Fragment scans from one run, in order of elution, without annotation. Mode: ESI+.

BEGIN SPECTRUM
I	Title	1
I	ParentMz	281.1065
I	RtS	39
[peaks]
281.1061;25
165.0767;10
160.0414;4
124.0834;8
123.0791;100
122.0709;16
110.0705;5
END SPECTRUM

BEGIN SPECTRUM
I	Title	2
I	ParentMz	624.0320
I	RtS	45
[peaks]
622.0284;100
558.0176;5
540.0053;14
477.9891;6
475.9935;4
END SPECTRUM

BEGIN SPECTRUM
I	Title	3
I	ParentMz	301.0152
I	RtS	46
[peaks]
223.0554;13
222.0611;7
221.0583;55
219.0419;10
204.0314;18
187.0915;11
186.0896;100
185.0818;47
170.0698;5
169.0638;6
108.0677;24
107.0603;9
END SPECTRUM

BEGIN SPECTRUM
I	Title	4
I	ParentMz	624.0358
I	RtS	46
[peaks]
622.0292;100
540.0052;15
477.9884;6
END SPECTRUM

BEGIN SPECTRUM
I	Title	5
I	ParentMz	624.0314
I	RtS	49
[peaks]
622.0291;100
558.0170;5
540.0053;17
477.9889;6
END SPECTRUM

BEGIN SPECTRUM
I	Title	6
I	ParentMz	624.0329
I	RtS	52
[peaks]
622.0291;100
558.0134;6
540.0046;16
477.9882;6
475.9917;4
393.9686;5
END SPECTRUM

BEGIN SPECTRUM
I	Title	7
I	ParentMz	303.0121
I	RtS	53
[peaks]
223.0525;26
222.0593;8
221.0581;38
219.0437;10
206.0287;8
204.0328;24
187.0937;19
186.0893;100
185.1696;4
185.0806;46
170.0707;6
169.0627;13
159.1118;24
159.0797;11
114.0896;4
109.0684;9
108.0673;33
107.0602;19
END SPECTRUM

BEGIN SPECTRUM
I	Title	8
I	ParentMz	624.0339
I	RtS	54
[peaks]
622.0293;100
558.0172;7
540.0070;19
477.9869;6
393.9718;5
END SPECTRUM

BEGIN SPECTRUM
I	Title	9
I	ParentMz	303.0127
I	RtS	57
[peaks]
264.8248;4
249.8994;4
244.8784;5
240.9624;5
231.9187;5
223.0542;32
222.0628;14
221.0605;38
211.0540;5
206.0270;15
205.9974;6
204.0309;20
194.0582;6
192.0668;5
188.1000;6
187.0931;15
186.0896;100
185.1644;4
185.1198;5
185.0805;52
177.0661;5
173.1313;7
170.0744;7
169.0600;8
164.9905;4
160.1137;5
159.1109;22
159.0748;8
158.0906;5
158.0697;5
121.1275;5
112.0756;5
109.0679;7
108.0677;31
107.0593;11
55.8955;4
END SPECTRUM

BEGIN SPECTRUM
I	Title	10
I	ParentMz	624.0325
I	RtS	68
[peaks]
622.0297;100
540.0051;14
477.9882;5
END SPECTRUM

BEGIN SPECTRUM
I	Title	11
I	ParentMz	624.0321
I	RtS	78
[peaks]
622.0292;100
558.0166;6
540.0056;18
477.9885;6
393.9701;4
END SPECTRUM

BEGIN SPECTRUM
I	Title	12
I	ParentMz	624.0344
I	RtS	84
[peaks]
622.0295;100
558.0173;5
540.0049;15
477.9883;9
475.9944;5
END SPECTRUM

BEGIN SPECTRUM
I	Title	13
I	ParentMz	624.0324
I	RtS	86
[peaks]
622.0291;100
558.0167;5
540.0053;15
477.9885;5
393.9689;6
END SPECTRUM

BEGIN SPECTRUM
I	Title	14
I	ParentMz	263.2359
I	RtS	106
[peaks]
205.1498;4
192.0997;4
178.1151;4
121.0828;10
120.0800;100
107.0512;4
103.0536;14
END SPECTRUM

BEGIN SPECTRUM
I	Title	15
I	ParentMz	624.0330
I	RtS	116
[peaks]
622.0286;100
558.0162;6
540.0043;16
477.9882;7
475.9912;5
393.9704;5
END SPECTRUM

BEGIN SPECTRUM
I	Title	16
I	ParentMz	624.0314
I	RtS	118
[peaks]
622.0294;100
558.0139;5
540.0060;18
477.9891;7
475.9931;5
END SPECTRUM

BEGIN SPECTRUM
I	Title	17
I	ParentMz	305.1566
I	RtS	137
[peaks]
305.1570;100
303.1624;12
298.0627;10
277.8885;9
275.1403;10
265.8899;10
263.9067;10
256.0960;9
239.9142;9
236.1239;10
227.1872;17
227.0764;9
226.8728;15
216.9859;10
216.8834;10
214.0503;10
213.1657;9
200.8704;11
198.1232;12
191.1449;10
189.0397;11
183.0366;14
180.8859;12
179.0845;13
169.0492;9
165.0338;9
162.9592;11
161.8724;10
161.0944;11
159.1150;13
135.0083;9
132.0750;11
130.0339;15
111.0656;11
107.0881;10
107.0595;10
END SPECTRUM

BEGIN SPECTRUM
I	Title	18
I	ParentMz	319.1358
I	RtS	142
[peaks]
319.1358;100
317.1913;8
316.1831;9
306.1795;10
303.2372;9
299.8028;9
284.8470;8
267.8893;9
262.1337;12
262.1047;10
261.1320;37
252.9154;10
246.0865;8
244.0856;10
239.1267;8
238.8870;10
232.9306;8
230.8964;8
230.1238;8
229.0825;9
226.8458;8
222.0780;10
208.0067;8
201.1212;8
194.0940;12
188.0739;8
173.1337;9
169.1086;24
160.1108;8
159.1122;66
157.1129;8
145.9953;10
134.1045;8
132.1024;8
132.0408;10
114.0920;9
END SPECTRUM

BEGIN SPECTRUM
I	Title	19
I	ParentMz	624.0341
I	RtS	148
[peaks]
622.0294;100
558.0148;5
540.0046;14
477.9893;6
END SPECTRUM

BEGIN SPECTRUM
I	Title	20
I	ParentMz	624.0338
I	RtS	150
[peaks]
622.0290;100
558.0169;5
540.0046;15
477.9882;7
475.9926;4
455.9868;4
393.9701;4
END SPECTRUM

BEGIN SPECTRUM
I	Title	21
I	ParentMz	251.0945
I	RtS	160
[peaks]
251.0964;27
247.1509;10
231.0383;9
222.2794;11
221.0838;10
220.0744;11
216.9243;10
212.0975;10
211.0727;11
210.1134;9
210.0677;100
204.9420;10
203.0540;10
202.9492;11
193.0099;10
188.9663;11
186.9035;10
185.9302;10
183.0861;10
179.0469;22
178.0435;9
175.0614;10
175.0377;11
169.0956;12
154.0189;10
153.0804;14
152.0328;10
149.9997;10
149.1853;12
138.1116;16
133.9709;10
129.0713;11
122.9742;12
116.9570;9
115.9593;44
115.0921;12
END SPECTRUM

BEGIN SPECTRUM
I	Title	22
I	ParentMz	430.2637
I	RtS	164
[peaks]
393.9748;10
391.1943;11
382.2235;10
377.2075;12
363.2821;10
353.0613;10
340.1942;11
313.2215;14
295.1949;10
292.1501;11
260.3185;10
242.1887;11
229.0787;10
228.1342;40
227.1393;10
216.1387;10
216.0002;9
215.1371;35
203.1023;10
202.1204;10
200.1048;10
199.1448;11
190.0828;11
187.1373;10
185.1562;10
184.1118;11
176.0675;10
172.1180;10
171.1112;32
167.0753;17
157.1329;16
156.0658;11
152.0709;9
143.1174;100
137.0578;9
49.0245;10
END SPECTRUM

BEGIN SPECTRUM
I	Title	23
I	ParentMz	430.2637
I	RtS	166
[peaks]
398.9420;18
385.2296;14
359.2208;15
358.8366;14
337.2128;16
318.0522;14
309.1466;15
291.0804;14
288.0565;14
280.2429;14
272.8846;24
270.1203;16
256.8996;15
253.0692;24
251.1104;14
251.0852;15
250.8743;14
247.1198;14
242.0558;18
233.1522;20
228.1331;31
226.1053;16
221.0336;14
215.1414;20
213.1566;23
203.2240;16
201.1664;15
199.1382;15
186.1326;16
171.1131;47
159.1125;14
155.1213;14
143.1171;100
141.1156;14
137.0997;14
129.1007;22
END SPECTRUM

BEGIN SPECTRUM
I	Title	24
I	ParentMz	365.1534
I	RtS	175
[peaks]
363.1616;100
348.1707;8
342.2064;8
341.2429;7
331.8431;7
324.1501;11
319.1664;8
305.2058;8
305.1554;22
287.0876;7
269.9047;7
260.0781;7
246.0835;8
238.1595;8
233.1127;8
230.9025;7
199.1080;7
196.0040;9
183.0135;7
182.0789;10
178.0564;7
177.0607;7
171.1179;8
169.0337;7
158.9972;9
158.1012;7
157.0283;12
149.0106;7
141.9575;8
140.0738;7
124.1121;7
118.0882;8
113.0731;8
110.0686;7
91.1239;8
46.0022;7
END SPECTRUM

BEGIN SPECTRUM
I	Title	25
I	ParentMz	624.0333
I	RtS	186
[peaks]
622.0282;100
558.0160;5
540.0065;14
477.9886;6
393.9684;5
END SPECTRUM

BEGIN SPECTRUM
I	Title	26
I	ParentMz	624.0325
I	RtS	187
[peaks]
622.0294;100
558.0162;6
540.0058;18
477.9889;7
END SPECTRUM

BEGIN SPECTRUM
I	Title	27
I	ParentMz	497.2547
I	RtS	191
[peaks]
497.2603;100
414.8234;11
414.0766;10
409.1613;20
396.8412;10
389.4745;10
389.1020;10
363.6728;11
352.0501;10
346.1339;10
344.1509;13
340.1999;10
333.2497;12
308.7381;11
307.0117;10
302.0030;10
298.0641;9
295.0074;10
286.1571;10
281.0423;10
275.1027;10
268.1479;10
255.1206;12
232.1031;12
220.9658;11
219.1357;10
217.0241;11
215.9946;10
215.1657;10
214.1232;11
206.0906;21
205.0804;10
175.1221;10
173.1286;15
147.0638;10
110.0812;11
END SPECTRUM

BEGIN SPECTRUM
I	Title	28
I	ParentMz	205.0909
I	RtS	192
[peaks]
205.0890;12
200.0824;4
190.0451;5
189.0425;52
183.0787;31
181.0381;23
177.0395;4
174.0740;4
171.0277;5
164.0318;10
163.0271;71
162.0655;7
161.0645;61
161.0106;7
148.0573;7
145.0165;100
143.0019;10
140.0481;5
139.0518;47
126.0429;21
124.9902;7
119.0017;9
117.0371;10
115.0107;4
113.0350;8
106.0253;4
100.9908;57
98.9767;10
95.0256;6
END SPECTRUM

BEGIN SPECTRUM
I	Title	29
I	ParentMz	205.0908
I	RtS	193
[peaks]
205.0912;10
190.0490;8
189.0429;58
184.0781;5
183.0768;30
181.0392;17
175.0240;7
174.0760;5
171.0313;7
163.0278;94
162.0680;9
161.0643;47
161.0116;10
160.0754;6
152.0591;10
148.1020;5
148.0553;8
147.0107;6
146.0197;11
145.0163;100
143.0021;7
139.0522;49
135.0452;5
126.0617;6
126.0437;20
124.9907;7
122.0458;6
120.0788;5
119.0005;10
117.0357;5
113.0353;5
112.9913;10
104.0735;5
104.0212;6
100.9906;51
98.9768;8
END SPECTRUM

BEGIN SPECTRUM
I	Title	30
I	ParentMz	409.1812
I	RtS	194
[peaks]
409.1830;100
407.2356;5
407.1898;50
384.2237;5
359.2471;5
356.8362;5
354.0555;5
350.1877;6
349.1787;16
348.2188;5
287.8878;5
285.0483;5
273.0160;5
256.9970;5
251.1083;7
246.1148;5
237.1115;5
227.1175;5
226.1118;5
225.8619;6
223.0536;5
221.0188;5
213.1236;5
213.0278;6
211.1462;5
209.9809;6
194.9312;5
192.0336;6
191.0185;4
187.0721;5
183.0865;5
176.9767;7
163.0886;4
157.1105;5
149.0785;5
136.0750;7
END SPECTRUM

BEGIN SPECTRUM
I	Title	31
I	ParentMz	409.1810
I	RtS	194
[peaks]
409.1846;20
407.1884;100
350.1861;8
349.1841;40
END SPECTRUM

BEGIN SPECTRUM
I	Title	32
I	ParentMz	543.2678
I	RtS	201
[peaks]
541.2843;10
538.2221;5
522.2667;5
511.1970;8
510.1936;8
482.2066;5
472.2007;5
440.1629;6
439.1537;16
411.1614;5
397.8310;4
393.2198;7
337.2021;4
336.2002;21
324.1263;6
322.1496;6
318.1914;6
306.1237;5
302.0961;4
292.2617;4
281.1411;6
280.1337;19
279.1331;100
265.1335;5
237.1343;6
223.0790;6
215.1385;7
195.0869;16
183.1506;4
182.0797;7
171.1483;8
166.0594;9
165.0491;6
155.0828;5
122.0705;5
110.0715;25
END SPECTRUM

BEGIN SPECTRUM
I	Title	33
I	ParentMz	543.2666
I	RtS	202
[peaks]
541.2833;41
522.2742;8
511.2047;5
510.1907;11
482.1949;7
472.2159;4
440.1608;6
439.1570;20
394.2325;4
393.2245;10
336.2025;24
325.1336;6
322.1493;5
307.1363;5
306.1229;6
302.0999;5
280.1359;18
279.1326;100
237.1328;8
233.1311;5
195.0875;16
171.1516;6
159.0786;5
136.0767;4
121.0399;4
110.0703;39
END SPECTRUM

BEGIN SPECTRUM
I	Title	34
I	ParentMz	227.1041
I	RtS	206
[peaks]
227.1056;20
225.0661;8
215.0552;9
208.0558;7
207.0879;7
207.0539;89
205.0914;30
199.0856;12
190.0470;8
189.0429;86
187.0258;8
183.0768;38
181.0758;15
181.0382;20
171.0333;11
164.0328;8
163.0273;72
162.0645;10
161.0640;76
161.0111;10
154.0646;7
152.0577;19
149.0095;7
148.0569;9
146.0226;9
145.0167;100
143.0011;13
139.0512;51
130.0455;8
126.0434;27
124.9909;12
119.0014;16
117.0383;12
115.0074;6
113.0383;17
100.9913;44
END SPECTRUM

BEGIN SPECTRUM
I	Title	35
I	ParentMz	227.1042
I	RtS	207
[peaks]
227.1053;20
225.0633;9
208.0576;12
207.0531;66
205.0914;31
199.0868;7
191.0453;6
190.0472;8
189.0428;78
188.0277;6
187.0267;6
183.0789;46
181.0741;17
181.0386;34
177.0399;7
174.0728;9
163.0272;76
161.0636;62
148.0589;7
146.0187;9
145.0164;100
144.0028;6
143.0007;17
139.0523;51
137.0160;8
135.0492;6
127.0069;8
126.0434;21
124.9909;11
119.0004;21
117.0384;8
113.0334;8
104.0279;6
100.9905;59
98.9744;22
95.0232;7
END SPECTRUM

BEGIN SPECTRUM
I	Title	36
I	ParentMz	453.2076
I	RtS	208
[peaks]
453.2095;100
416.2052;2
395.1796;2
393.2218;2
369.1175;2
367.0903;2
341.2312;2
335.1248;2
331.2172;5
315.2122;2
311.1037;2
307.1685;2
292.2043;2
286.9850;2
281.0918;2
279.1859;2
259.0087;2
255.1460;2
249.1174;2
244.1542;2
240.0438;2
215.1308;2
207.0710;2
194.1053;2
191.1011;2
187.1647;2
174.1128;2
173.1229;2
159.1127;2
157.1314;2
147.0952;2
141.0659;2
136.0800;2
122.0590;2
120.0794;3
115.9810;2
END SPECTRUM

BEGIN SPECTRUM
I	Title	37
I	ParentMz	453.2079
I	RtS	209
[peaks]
453.2097;100
451.2145;94
393.2100;30
227.1049;4
END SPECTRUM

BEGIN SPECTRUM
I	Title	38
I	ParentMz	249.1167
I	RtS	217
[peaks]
249.1172;46
234.0744;8
233.0696;85
231.0549;5
228.1048;6
227.1030;60
225.0661;8
207.0533;86
205.0911;37
205.0370;7
196.0841;9
193.0370;6
190.0468;7
189.0430;100
187.0264;9
183.0780;44
181.0375;20
174.0713;8
171.0310;5
163.0280;49
161.0648;60
160.0584;8
152.0597;13
148.0546;7
145.0175;90
143.0006;7
139.0513;38
126.0443;19
125.0309;5
124.9921;8
119.0019;11
117.0359;5
115.9609;9
104.9868;5
100.9911;40
98.9740;6
END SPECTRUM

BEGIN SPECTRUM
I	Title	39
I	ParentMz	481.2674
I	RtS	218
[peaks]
481.2682;100
249.6191;1
249.1172;3
END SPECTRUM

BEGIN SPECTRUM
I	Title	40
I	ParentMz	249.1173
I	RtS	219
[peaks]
249.1179;28
234.0738;9
233.0694;90
231.0529;7
227.1024;52
225.0666;5
221.0681;5
215.0612;5
208.0601;5
207.0540;93
205.0896;51
205.0382;7
196.0871;8
190.0461;10
189.0431;84
187.0283;8
183.0767;38
181.0361;16
174.0709;11
171.0371;6
163.0272;82
161.0649;54
159.0335;4
152.0587;11
148.0565;10
146.0204;7
145.0172;100
143.0017;11
139.0516;36
130.0491;5
126.0434;13
124.9917;6
119.0005;5
117.0377;6
104.0290;4
100.9905;34
END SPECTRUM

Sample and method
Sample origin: Homo sapiens
Acquired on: maXis
Study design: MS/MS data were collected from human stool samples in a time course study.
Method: maXis instrument, MS/MS
Material: stool
Dataset: Human Stool Study from Human Stool
Accession: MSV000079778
